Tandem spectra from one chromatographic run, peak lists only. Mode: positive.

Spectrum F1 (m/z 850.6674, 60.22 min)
major, above 25% of base peak: 183.9893,791.7091
moderate, 5-25%: 185.0755,510.3174,667.5535,709.6333
minor, below 5%: 492.3320,584.1859,665.4402,758.7628,841.2325,849.0012

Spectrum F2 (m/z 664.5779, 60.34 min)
major, above 25% of base peak: 309.3681,311.3635,608.4885,646.5743
moderate, 5-25%: 552.4174,607.1899,647.5805
minor, below 5%: 354.3427,356.3016,551.4655,634.3944

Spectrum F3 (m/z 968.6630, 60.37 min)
major, above 25% of base peak: 626.6943,644.7013,950.4513
moderate, 5-25%: 262.3216,326.2023,365.8682,385.2316,401.2656,402.1091,492.5591,518.5975,521.7943,567.8457,627.7014,632.5143,633.6093,672.6686,748.6315,756.5426,781.8785,784.7214,806.8060,878.0656,905.4366,908.7545,932.8092,936.6884,943.2164

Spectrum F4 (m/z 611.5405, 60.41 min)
major, above 25% of base peak: 269.3220,281.2913,287.2472,295.2747,313.3168,369.3132
moderate, 5-25%: 141.1141,169.1981,171.1367,191.2296,213.1873,215.1699,225.2119,227.2346,263.2897,267.2341,284.2327,285.2008,311.3004,327.3878,351.3052,355.3410,356.0833,371.4203,483.4619,555.4069,569.6747,593.5798

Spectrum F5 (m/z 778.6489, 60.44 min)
major, above 25% of base peak: 184.0732,185.0768,186.0775
moderate, 5-25%: 120.9662,164.0084,187.0811,654.6072,735.5289
minor, below 5%: 124.9997

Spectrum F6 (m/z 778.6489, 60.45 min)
major, above 25% of base peak: 414.3633,654.6833,655.7810,735.6737,761.7386
moderate, 5-25%: 183.9705,186.0744,227.9370,355.9048,372.2026,415.4216,457.2881,462.3656,497.1462,513.4105,613.7472,618.1776,635.2209,652.7677,653.7059,680.6470,718.9951,719.9138,720.8298,760.8521,769.8949
minor, below 5%: 412.3018,442.5077

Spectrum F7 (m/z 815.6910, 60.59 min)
major, above 25% of base peak: 184.0222,797.8071
moderate, 5-25%: 185.0022,186.0210,756.7163

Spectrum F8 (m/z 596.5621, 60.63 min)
major, above 25% of base peak: 499.3727,541.4953,568.6187,578.2397,580.2706,583.0072
moderate, 5-25%: 408.8847,523.7952,526.4202,556.0924

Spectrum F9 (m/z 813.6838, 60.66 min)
major, above 25% of base peak: 183.9946
moderate, 5-25%: 184.9508,755.6195,796.6715

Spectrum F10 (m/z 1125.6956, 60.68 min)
major, above 25% of base peak: 955.5791,1011.6637,1067.8291
moderate, 5-25%: 898.7955,899.7490,1012.5514,1125.7007
minor, below 5%: 779.6169,862.6208,1098.6633,1111.3386

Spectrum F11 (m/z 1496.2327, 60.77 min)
major, above 25% of base peak: 748.6815
moderate, 5-25%: 747.9400,749.6530,762.6964,931.7666
minor, below 5%: 721.6820,746.6979,774.7125,775.7226,1437.2440

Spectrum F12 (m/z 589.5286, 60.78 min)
major, above 25% of base peak: 266.2886,307.2773,404.4530,518.6284,529.5646,570.7047,571.7693
moderate, 5-25%: 151.0688,169.1861,177.1500,234.2726,252.2227,264.2944,269.2727,305.2324,308.1637,308.9350,319.2815,349.2187,356.1880,375.2785,378.0144,416.4653,434.3935,476.4651,507.1181,531.8361

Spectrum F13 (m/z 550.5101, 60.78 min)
major, above 25% of base peak: 107.0490,149.0595,150.0639,184.0725,350.3019
moderate, 5-25%: 98.9819,211.1121,230.0684,303.7737,346.2884,546.2444

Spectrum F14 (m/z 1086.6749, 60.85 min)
major, above 25% of base peak: 413.2760,448.1575,481.0847,492.5141,526.7949,536.6821,552.7850,587.5353,672.4448,780.9314,830.5409,989.8450,1024.6968,1036.5334,1050.5146,1054.5386,1069.2153
moderate, 5-25%: 389.1032,390.1450,478.4356,480.4342,537.5162,542.3403,584.7106,702.7407,763.5371,853.2535,1068.3779

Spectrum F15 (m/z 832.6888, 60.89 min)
major, above 25% of base peak: 184.0084,387.3145,446.3543,472.3907,474.4229,773.5959,814.7373,823.7772
moderate, 5-25%: 185.0282,266.8875,355.0750,359.2473,361.3333,413.3098,447.2472,504.4217,518.0004,520.4215,521.4110,560.5087,577.7881,591.6915,631.0332,665.4820,707.5450,772.6815,789.7064,810.7202

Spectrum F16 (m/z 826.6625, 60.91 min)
major, above 25% of base peak: 183.9809,685.6056
moderate, 5-25%: 184.9857,186.0601,767.5923,817.3958
minor, below 5%: 641.5887

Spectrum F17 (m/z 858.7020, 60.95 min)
major, above 25% of base peak: 184.0412,464.4032,492.5634,798.5430,799.7322,800.6074,839.7766,841.0717
moderate, 5-25%: 266.9747,280.9357,377.2108,436.0554,472.5553,494.5671,515.9854,531.1666,533.3818,536.4725,576.4619,594.5482,673.5470,675.4380,694.4286,717.8129,735.5601,757.2462,760.7952,786.3026

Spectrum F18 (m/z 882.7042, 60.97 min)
major, above 25% of base peak: 488.2212,598.2896,699.8524,798.1659,822.7712,824.5161
moderate, 5-25%: 284.3277,294.0877,411.4283,448.3037,479.2699,484.4796,487.5065,492.5936,520.1160,544.3945,600.7931,618.6155,751.2069,758.5474,780.7761,782.3042,784.7020,795.1268,826.7235,838.7125,863.8029,876.1499

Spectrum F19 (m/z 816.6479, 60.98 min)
major, above 25% of base peak: 183.9856
moderate, 5-25%: 184.9894,719.6438,758.6183,799.8041
minor, below 5%: 632.6026

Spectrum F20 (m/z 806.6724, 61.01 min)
major, above 25% of base peak: 278.2788,626.6786
moderate, 5-25%: 264.2921,628.7622,644.6564
minor, below 5%: 614.8567

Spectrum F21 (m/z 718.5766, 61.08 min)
major, above 25% of base peak: 379.2272,397.2124,718.5778
moderate, 5-25%: 184.1964,224.0022,293.2788,332.8642,378.3817,389.3947,594.5178,595.7137,633.2776,657.5291,659.0812,675.8130,693.2893
minor, below 5%: 247.2433,351.3630,419.7014,620.4829

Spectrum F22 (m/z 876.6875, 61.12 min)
major, above 25% of base peak: 184.0785,735.6201
moderate, 5-25%: 492.5834,493.4726,507.7378,577.6283,591.7008,637.7365,692.7307,693.7202,694.7642,775.7996,794.7434,804.3354,817.7352,859.7164
minor, below 5%: 466.5433,484.0476,564.5592,581.9040,590.5685,593.0516,605.5585,671.3950,846.9325

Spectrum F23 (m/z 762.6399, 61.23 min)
major, above 25% of base peak: 183.9635,638.6866
moderate, 5-25%: 184.9706,186.0117,294.2784,295.2817,322.2899,559.4174,617.7670,639.5339,664.7471
minor, below 5%: 230.9465,296.1591,341.1334,478.9834,495.4502,741.2778,744.3866,745.8380

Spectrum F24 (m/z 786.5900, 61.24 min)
major, above 25% of base peak: 183.9794
moderate, 5-25%: 482.4626,503.1264,727.4956
minor, below 5%: 494.5973,522.3516,769.0292

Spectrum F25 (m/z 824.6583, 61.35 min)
major, above 25% of base peak: 184.0009,683.6143
moderate, 5-25%: 765.7145

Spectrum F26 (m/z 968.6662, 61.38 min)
major, above 25% of base peak: 294.2406,392.2119,393.0457,493.8462,685.2203,739.4835,854.0754,869.9357,881.5944,908.7908,909.4889,911.0031,927.9680,943.8341,949.8821,950.8241
moderate, 5-25%: 220.0741,293.0142,330.0894,356.1882,459.7435,476.3553,518.5876,705.7759,741.3074,761.5455,857.4231,901.8745

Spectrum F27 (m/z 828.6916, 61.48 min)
major, above 25% of base peak: 184.0492,185.0444,687.1934
moderate, 5-25%: 507.8486,572.6976,601.3624,643.8931,666.5598,687.9452,769.5083,784.6171,785.6165,789.7096,792.8295,810.7054
minor, below 5%: 185.9915,223.9707,423.3358,490.3475,538.7659,546.2760,575.6017,645.3802,659.4802

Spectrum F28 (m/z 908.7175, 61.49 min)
major, above 25% of base peak: 725.5934,849.1628,849.8119
moderate, 5-25%: 307.0914,311.2419,317.1844,355.1101,375.2272,596.3553,601.0255,611.6881,625.3114,626.4006,723.5194,726.4647,757.2758,772.5419,794.7921,808.7122,813.5303,824.0439,850.7888,851.8044,852.6080,872.6006,889.8807,890.8500,892.1296

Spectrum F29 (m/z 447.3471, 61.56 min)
major, above 25% of base peak: 167.0327,289.3496,323.2637,343.3249,349.7890,374.1113,375.3827,405.3560,431.1867
moderate, 5-25%: 222.1317,252.0366,307.2971,349.1060,443.9853

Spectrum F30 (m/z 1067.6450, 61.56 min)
major, above 25% of base peak: 787.3303,843.3923,899.4554,955.5176
moderate, 5-25%: 390.0337,1011.5802
minor, below 5%: 702.1328

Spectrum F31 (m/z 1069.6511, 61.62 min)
major, above 25% of base peak: 1013.6591
moderate, 5-25%: 957.5847,1012.7778
minor, below 5%: 956.6152

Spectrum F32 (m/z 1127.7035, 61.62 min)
major, above 25% of base peak: 679.7220,757.7715,925.6890,966.0259,1067.7623,1068.9779,1069.6953,1080.5686,1083.8042,1105.2440,1109.6628
moderate, 5-25%: 432.2891,452.1199,480.1063,499.5407,503.4372,591.5479,604.9753,719.4602,731.1401,764.7324,860.4507,952.7260,956.9047,1013.8481,1015.9204,1032.4109,1098.5048

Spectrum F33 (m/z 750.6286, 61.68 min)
major, above 25% of base peak: 184.0288,185.0849
moderate, 5-25%: 186.0787

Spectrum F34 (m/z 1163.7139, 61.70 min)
major, above 25% of base peak: 658.7980,678.9257,686.6213,774.7843,778.2511,789.2733,805.7274,880.5298,940.6852,1034.9539,1103.9421,1104.7412,1145.8811,1146.9235
moderate, 5-25%: 492.4892,581.3430,659.8689,676.4194,760.6793,836.7227,941.8281,988.7756,1018.9069,1103.1265,1119.6276,1121.4944,1131.8379,1140.4834

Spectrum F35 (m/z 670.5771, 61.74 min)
major, above 25% of base peak: 652.6425
moderate, 5-25%: 634.6873,653.5613
minor, below 5%: 283.3351,285.2808,311.3798,329.1705,330.3103,385.4119

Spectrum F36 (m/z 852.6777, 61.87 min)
major, above 25% of base peak: 184.0182,184.9700,711.6014,793.6514
moderate, 5-25%: 186.0171
minor, below 5%: 669.6787,792.6606,843.4951

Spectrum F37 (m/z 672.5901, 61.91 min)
major, above 25% of base peak: 376.9792,395.3534,575.5691,627.6175,654.7439
moderate, 5-25%: 307.1832,329.2698,503.3914,517.0853,642.5408,657.1046,661.7004
minor, below 5%: 571.4987

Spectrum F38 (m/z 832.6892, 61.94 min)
major, above 25% of base peak: 184.0974,264.1583,563.2576,579.3502,691.6836,708.5051,713.7711,734.6049,773.6615,775.0265,789.6803,813.9132
moderate, 5-25%: 285.8079,508.3475,567.6028,627.7832,647.9017,709.6412,822.1426

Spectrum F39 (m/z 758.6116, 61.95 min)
major, above 25% of base peak: 184.0184,635.5825,697.3003,699.5190,744.2030
moderate, 5-25%: 332.3414,367.4246,427.2600,460.8170,462.2605,477.2714,504.5881,522.9691,560.8716,592.4262,634.5114,722.6871
minor, below 5%: 551.0557

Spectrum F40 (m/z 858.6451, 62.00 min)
major, above 25% of base peak: 184.0438,474.4384,798.6635,799.4747,840.5872
moderate, 5-25%: 280.2480,334.0986,462.2122,472.5341,532.2854,549.4041,621.0286,650.5260,671.5864,688.9783,717.7794,732.6006,735.7659,780.6638,795.6598,800.6132,813.8533,815.7506,841.6956
minor, below 5%: 383.1169,616.5978,641.1163,754.9043

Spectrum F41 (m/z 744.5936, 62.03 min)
major, above 25% of base peak: 183.9825,684.5344
moderate, 5-25%: 504.4274,603.6395,685.4819,725.9719,726.7316
minor, below 5%: 406.2620,474.3659,683.5354,686.3053

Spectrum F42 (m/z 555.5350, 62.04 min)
major, above 25% of base peak: 356.0672,367.2773,457.4190,473.4345,481.3353,499.3999,537.8876
moderate, 5-25%: 183.1247,198.0437,255.2161,280.0957,318.2503,373.2078,379.9310,399.7695,416.4106,452.3566,488.4425,497.6702,544.8627

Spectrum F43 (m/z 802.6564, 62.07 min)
major, above 25% of base peak: 184.0060,184.9975
moderate, 5-25%: 186.0479
minor, below 5%: 759.6208

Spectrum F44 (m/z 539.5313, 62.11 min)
major, above 25% of base peak: 99.0540,113.0615,141.1722,142.1323,169.0862,225.2467,226.2207,227.2726,240.2950,264.3272,281.2643,282.2852,283.2462,298.3257
moderate, 5-25%: 127.1278,128.1007,156.1483,208.2219,258.2074,263.1281,265.3227,297.3140,299.2545,301.1733,427.4884,482.2804,520.0958,521.3704

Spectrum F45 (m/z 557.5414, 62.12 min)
major, above 25% of base peak: 474.7393,521.5509,539.3354,540.6354
moderate, 5-25%: 229.9322,254.2100,289.2101,449.7882,483.8842,544.2082

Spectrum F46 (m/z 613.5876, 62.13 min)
major, above 25% of base peak: 297.1753,315.3344,356.1473,358.0913,371.2595,373.3946
moderate, 5-25%: 140.9988,171.1240,182.9561,185.1986,189.1964,213.1718,217.1709,231.1945,249.2775,275.3080,277.1378,281.2900,299.2353,323.2999,325.1411,333.3534,353.3192,357.1880,409.4110,555.4234,557.5250,595.9192

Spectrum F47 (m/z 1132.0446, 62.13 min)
major, above 25% of base peak: 528.3376,550.7543,551.3834,555.9979,708.6458,792.5958,878.8219,907.0316,927.4768,1033.8324,1073.0585,1107.1688,1111.2202,1130.2175
moderate, 5-25%: 372.3044,390.0721,393.7094,949.8798,992.5251,1114.0841

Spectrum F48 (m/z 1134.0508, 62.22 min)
major, above 25% of base peak: 283.1644,549.4376,659.5757,685.7057,686.7836,852.7728,863.7632,941.7531,1073.8890,1099.0027,1115.9249,1117.1198
moderate, 5-25%: 388.3073,389.0686,392.1880,449.0157,493.3640,521.1042,729.7458,796.5553,895.6453,915.0554,1014.6586,1059.8645,1078.4259,1090.4425,1091.5726,1095.3126

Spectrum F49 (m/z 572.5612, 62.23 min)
major, above 25% of base peak: 269.2560,402.3464,448.2975,484.5791,502.1814,517.1129,555.6583,562.4462

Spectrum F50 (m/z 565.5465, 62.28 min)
major, above 25% of base peak: 290.2654,307.3573,308.2722
moderate, 5-25%: 123.1311,135.1387,149.1612,150.1193,153.0690,163.1896,164.1696,165.1689,177.2113,179.2173,234.2545,266.2658,282.2912,289.2661,291.2383,298.3214,299.3303,547.4917
minor, below 5%: 121.1236,124.1218,125.0249,151.1921,166.0978,227.2341,555.8192

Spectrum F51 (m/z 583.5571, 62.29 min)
major, above 25% of base peak: 314.3060,553.3763,565.5842
moderate, 5-25%: 136.9518,176.0961,195.1760,229.0966,240.2639,241.2023,269.1928,305.2305,313.3470,315.2959,322.3425,341.4089,400.6534,457.7328,485.2457,517.3867,525.2948,526.1242,551.6208,554.4404,555.8117,563.7828,564.7825,566.2401

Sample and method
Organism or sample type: Homo sapiens
Acquired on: LTQ Orbitrap Velos
Preparation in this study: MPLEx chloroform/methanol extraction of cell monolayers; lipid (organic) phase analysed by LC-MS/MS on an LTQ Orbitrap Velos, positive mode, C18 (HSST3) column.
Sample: time: 7 h; treatment: mock infection; method: lipidomics LC-MS/MS, positive mode, C18 column, LTQ Orbitrap Velos; material: cultured lung cells, lipid extract; extract: MPLEx chloroform/methanol, organic phase (lipids); strain: Calu-3
Project: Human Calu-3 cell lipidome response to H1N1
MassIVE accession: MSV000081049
